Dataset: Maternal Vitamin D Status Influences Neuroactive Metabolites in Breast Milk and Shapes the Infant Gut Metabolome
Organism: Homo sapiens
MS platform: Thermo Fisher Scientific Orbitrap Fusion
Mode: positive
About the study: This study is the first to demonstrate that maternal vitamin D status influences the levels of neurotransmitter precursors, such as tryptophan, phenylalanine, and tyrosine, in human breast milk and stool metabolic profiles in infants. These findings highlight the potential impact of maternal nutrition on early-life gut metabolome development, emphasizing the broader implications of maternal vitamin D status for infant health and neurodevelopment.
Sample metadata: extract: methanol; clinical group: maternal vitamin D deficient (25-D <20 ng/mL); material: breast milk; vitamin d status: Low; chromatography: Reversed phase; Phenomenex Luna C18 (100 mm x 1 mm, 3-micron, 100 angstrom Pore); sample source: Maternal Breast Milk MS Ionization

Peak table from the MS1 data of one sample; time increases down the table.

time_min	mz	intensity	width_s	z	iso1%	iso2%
2.03	218.139	3.8e4	6	-	-	-
2.03	434.186	2.9e4	15	-	-	-
2.04	325.124	6.3e4	8	-	-	-
2.04	120.102	3.4e4	27	-	-	-
2.04	140.082	2.4e4	16	-	-	-
2.04	419.195	1.9e4	12	-	-	-
2.04	564.249	1.4e4	12	-	-	-
2.04	325.131	1.4e4	11	-	-	-
2.04	371.344	1.3e4	2	-	-	-
2.04	325.093	1.2e4	11	-	-	-
2.05	325.128	2.7e4	8	-	-	-
2.05	625.676	2.1e4	8	-	-	-
2.05	606.685	1.5e4	20	-	-	-
2.05	281.059	1.2e4	21	-	-	-
2.05	319.078	1.2e4	40	-	-	-
2.05	236.043	2.8e4	22	-	-	-
2.05	544.139	1.5e4	6	-	-	-
2.05	172.133	1.2e4	15	-	-	-
2.07	117.102	3.7e4	22	-	-	-
2.07	183.050	2.9e4	17	-	-	-
2.07	372.150	2.3e4	19	-	-	-
2.07	247.047	1.8e4	10	-	-	-
2.08	416.176	4.6e4	13	-	-	-
2.08	458.383	1.3e4	45	-	-	-
2.09	354.108	9.1e4	14	2	38	-
2.09	448.202	6.8e4	14	1	15	-
2.09	414.357	2.0e4	24	-	-	-
2.09	534.157	1.7e4	10	-	-	-
2.10	533.154	9.6e4	11	2	39	-
2.10	220.539	6.3e4	27	2	22	-
2.10	488.082	4.9e4	15	1	25	-
2.10	525.166	4.6e4	11	2	49	-
2.10	245.049	3.7e4	13	-	-	-
2.10	192.979	3.1e4	27	-	-	-
2.10	606.183	3.0e4	20	-	-	-
2.10	435.627	1.7e4	26	-	-	-
2.11	372.081	8.0e4	17	2	34	-
2.11	402.160	5.3e4	20	-	-	-
2.11	237.063	4.8e4	13	-	-	-
2.11	246.049	3.3e4	13	-	-	-
2.11	615.671	2.2e4	24	1	45	-
2.11	540.143	1.6e4	13	2	65	-
2.11	540.639	1.2e4	7	-	-	-
2.12	614.169	7.4e4	30	-	-	-
2.12	369.086	4.4e4	15	2	60	-
2.12	527.137	4.1e4	28	-	-	-
2.12	199.025	2.8e4	29	-	-	-
2.12	221.536	2.7e4	25	-	-	-
2.12	367.082	2.0e4	26	-	-	-
2.12	191.972	1.9e4	19	-	-	-
2.12	526.167	1.7e4	11	-	-	-
2.12	229.074	1.5e4	14	-	-	-
2.13	396.035	7.1e4	27	-	-	-
2.13	371.585	6.3e4	16	-	-	-
2.13	211.552	4.9e4	26	-	-	-
2.13	366.109	3.4e4	21	-	-	-
2.13	209.031	1.5e4	20	-	-	-
2.13	191.020	1.4e4	23	-	-	-
2.15	200.044	3.5e4	17	-	-	-
2.15	191.039	6.1e4	25	-	-	-
2.15	200.025	3.5e4	23	-	-	-
2.15	511.163	2.7e4	27	-	-	-
2.15	219.538	2.6e4	26	-	-	-
2.15	182.034	1.8e4	25	-	-	-
2.15	598.194	1.6e4	15	-	-	-
2.16	615.170	4.9e4	22	-	-	-
2.16	614.670	4.0e4	22	-	-	-
2.16	427.137	2.2e4	21	-	-	-
2.17	446.383	2.3e4	26	-	-	-
2.17	444.368	1.7e4	27	-	-	-
2.17	203.563	1.4e4	20	-	-	-
2.18	210.533	7.4e4	29	2	20	-
2.18	321.228	4.7e4	29	-	-	-
2.18	371.337	3.9e4	20	-	-	-
2.18	211.533	1.7e4	24	-	-	-
2.18	150.058	1.4e4	24	-	-	-
2.18	437.061	1.2e4	19	-	-	-
2.18	435.125	3.6e4	26	-	-	-
2.18	445.048	2.0e4	29	-	-	-
2.18	113.071	1.6e4	26	-	-	-
2.18	273.073	1.4e4	25	-	-	-
2.18	636.241	1.2e4	14	-	-	-
2.18	343.107	1.2e4	8	-	-	-
2.19	106.086	2.7e4	27	-	-	-
2.19	616.168	1.5e4	26	-	-	-
2.20	303.217	3.7e4	27	-	-	-
2.21	371.331	6.7e4	5	-	-	-
2.21	198.969	1.3e4	17	-	-	-
2.21	190.020	3.3e4	29	-	-	-
2.21	409.271	2.6e4	28	-	-	-
2.21	343.110	2.0e4	12	-	-	-
2.21	414.045	1.2e4	22	-	-	-
2.23	258.006	1.4e4	29	-	-	-
2.23	294.565	1.1e4	16	-	-	-
2.24	371.292	1.6e4	14	-	-	-
2.25	264.068	2.5e4	20	-	-	-
2.26	163.977	2.9e4	20	-	-	-
2.26	293.567	2.5e4	21	-	-	-
2.26	201.023	1.4e4	17	-	-	-
2.27	443.613	4.0e4	30	-	-	-
2.27	588.097	1.6e4	18	-	-	-
2.27	393.297	1.5e4	25	-	-	-
2.27	284.581	1.5e4	24	-	-	-
2.28	444.614	2.2e4	24	-	-	-
2.28	127.979	1.4e4	24	-	-	-
2.28	150.969	1.4e4	25	-	-	-
2.29	371.299	7.5e4	4	1	26	-
2.29	149.961	2.5e4	23	-	-	-
2.29	139.988	2.3e4	25	-	-	-
2.29	371.365	2.2e4	10	-	-	-
2.29	292.567	1.8e4	20	-	-	-
2.29	251.076	1.6e4	6	-	-	-
2.29	542.092	1.5e4	27	-	-	-
2.29	104.963	1.3e4	24	-	-	-
2.29	234.990	1.2e4	31	-	-	-
2.29	454.620	1.2e4	10	-	-	-
2.29	589.105	1.2e4	24	-	-	-
2.30	516.140	1.9e4	17	-	-	-
2.30	397.042	1.7e4	33	-	-	-
2.30	154.990	1.1e4	21	-	-	-
2.32	128.951	3.6e4	29	-	-	-
2.32	273.054	1.7e4	24	-	-	-
2.32	140.996	1.2e4	26	-	-	-
2.32	126.972	1.2e4	21	-	-	-
2.33	272.054	4.0e4	23	-	-	-
2.33	491.187	1.2e4	18	-	-	-
2.34	371.264	1.9e4	25	-	-	-
2.35	146.961	1.2e4	24	-	-	-
2.37	132.958	2.1e4	25	-	-	-
2.37	371.369	1.4e4	6	-	-	-
2.37	118.967	1.2e4	23	-	-	-
2.38	114.972	1.9e4	26	-	-	-
2.38	372.303	1.6e4	4	-	-	-
2.40	260.053	1.7e4	7	-	-	-
2.42	372.302	1.9e4	11	-	-	-
2.42	371.288	2.1e4	3	-	-	-
2.42	177.956	1.9e4	22	-	-	-
2.43	115.964	1.6e4	30	-	-	-
2.44	371.345	1.7e4	24	-	-	-
2.46	371.340	2.3e4	11	-	-	-
2.47	324.059	7.1e4	47	-	-	-
2.47	344.085	3.3e4	13	-	-	-
2.48	434.300	1.1e4	15	-	-	-
2.49	444.051	1.8e4	39	-	-	-
2.49	120.066	1.5e4	39	-	-	-
2.51	335.074	2.7e4	7	-	-	-
2.52	243.026	1.5e4	9	-	-	-
2.52	169.051	1.1e4	6	-	-	-
2.52	603.152	1.7e4	10	-	-	-
2.54	261.037	1.8e4	12	-	-	-
2.55	219.005	1.3e4	10	-	-	-
2.56	423.089	2.9e4	12	-	-	-
2.56	432.011	2.1e4	8	-	-	-
2.56	393.290	1.2e4	77	-	-	-
2.57	427.076	1.2e4	14	-	-	-
2.58	433.019	7.8e4	11	1	13	31
2.58	149.940	2.1e4	8	-	-	-
2.58	369.319	1.2e4	10	-	-	-
2.59	138.055	2.0e4	27	-	-	-
2.59	131.930	1.7e4	8	-	-	-
2.59	172.956	1.4e4	8	-	-	-
2.60	204.087	5.9e4	12	-	-	-
2.60	371.294	2.9e4	22	-	-	-
2.60	186.076	2.2e4	14	-	-	-
2.60	173.021	1.6e4	12	-	-	-
2.60	372.302	1.5e4	15	-	-	-
2.60	644.178	2.7e4	14	-	-	-
2.60	515.136	2.2e4	16	-	-	-
2.60	441.100	1.7e4	25	-	-	-
2.60	437.015	1.3e4	10	-	-	-
2.61	371.228	1.5e4	45	-	-	-
2.61	371.351	1.3e4	20	-	-	-
2.61	147.080	1.1e4	277	-	-	-
2.61	434.300	1.1e4	7	-	-	-
2.62	371.261	1.5e4	10	-	-	-
2.62	406.324	1.1e4	16	-	-	-
2.65	371.300	9.2e4	3	1	24	-
2.66	434.301	1.3e4	12	-	-	-
2.67	371.366	2.5e4	21	-	-	-
2.67	371.401	1.6e4	80	-	-	-
2.70	371.280	1.4e4	14	-	-	-
2.73	371.332	9.5e4	11	-	-	-
2.73	371.340	2.3e4	24	-	-	-
2.74	446.119	1.8e4	222	-	-	-
2.74	406.325	1.6e4	13	-	-	-
2.74	122.060	1.2e4	471	-	-	-
2.74	137.132	1.2e4	288	-	-	-
2.74	354.108	1.2e4	9	-	-	-
2.76	279.232	1.2e4	305	-	-	-
2.76	281.247	1.8e4	354	-	-	-
2.76	251.164	1.4e4	416	-	-	-
2.76	372.301	1.3e4	16	-	-	-
2.77	166.053	1.4e4	12	-	-	-
2.78	166.050	1.1e4	297	-	-	-
2.79	371.344	2.0e4	20	-	-	-
2.80	284.053	1.3e4	18	-	-	-
2.81	159.065	1.7e4	361	-	-	-
2.82	286.969	3.8e4	22	-	-	-
2.82	387.310	3.6e4	179	-	-	-
2.82	355.070	2.3e4	332	-	-	-
